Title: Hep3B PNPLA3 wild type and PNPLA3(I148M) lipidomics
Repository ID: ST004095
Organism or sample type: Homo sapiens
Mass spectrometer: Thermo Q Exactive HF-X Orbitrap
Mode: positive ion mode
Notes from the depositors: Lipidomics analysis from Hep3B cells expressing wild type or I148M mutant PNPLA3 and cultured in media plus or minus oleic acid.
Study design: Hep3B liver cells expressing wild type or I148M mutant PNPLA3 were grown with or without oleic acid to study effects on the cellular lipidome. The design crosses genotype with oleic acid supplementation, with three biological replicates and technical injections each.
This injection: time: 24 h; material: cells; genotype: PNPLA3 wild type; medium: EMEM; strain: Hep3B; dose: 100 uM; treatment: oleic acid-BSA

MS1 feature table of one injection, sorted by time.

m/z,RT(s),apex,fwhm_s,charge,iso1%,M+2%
750.5416,767,1.5e6,4,-,-,-
793.0822,768,6.2e6,8,-,-,-
1436.0678,768,4.9e6,6,1,73,42
794.0995,768,2.8e6,11,-,-,-
786.7355,769,3.3e6,8,-,-,-
760.7122,769,1.5e6,5,-,-,-
786.4397,770,2.7e6,10,-,-,-
1596.1907,771,2.6e6,15,1,86,58
786.4663,772,2.1e6,8,-,-,-
824.5554,772,1.8e6,17,-,-,-
302.7962,773,8.8e5,8,-,-,-
604.5135,773,7.5e5,6,-,-,-
764.5421,773,4.0e6,10,1,49,-
750.5255,773,2.6e6,9,-,-,-
738.6511,773,2.5e6,10,-,-,-
1881.9022,773,1.5e6,5,-,-,-
867.5930,774,2.0e6,5,-,-,-
1510.0851,775,2.0e6,5,1,78,-
308.2944,775,1.3e6,5,-,-,-
1882.4011,775,1.3e6,5,-,-,-
1580.1606,776,3.1e6,17,1,72,51
1516.1153,776,1.3e6,9,-,-,-
302.7933,776,1.1e6,8,-,-,-
1005.8555,777,1.9e6,10,-,-,-
1534.0926,778,2.0e6,4,-,-,-
800.6135,778,1.3e6,6,-,-,-
751.5436,778,1.1e6,11,-,-,-
1563.1190,779,4.8e6,12,1,79,-
1579.1510,779,2.8e6,8,-,-,-
214.3909,779,2.7e6,27,-,-,-
1000.8989,779,2.3e6,9,1,47,-
654.5519,779,1.8e6,6,-,-,-
908.6210,779,1.2e6,8,-,-,-
768.4469,779,2.6e6,5,-,-,-
1006.8609,779,1.4e6,13,-,-,-
1503.1188,780,1.6e6,9,-,-,-
793.5651,780,1.5e6,16,-,-,-
341.3046,780,1.4e6,4,-,-,-
1919.8777,780,1.4e6,5,2,161,-
579.5344,781,3.6e6,7,1,49,-
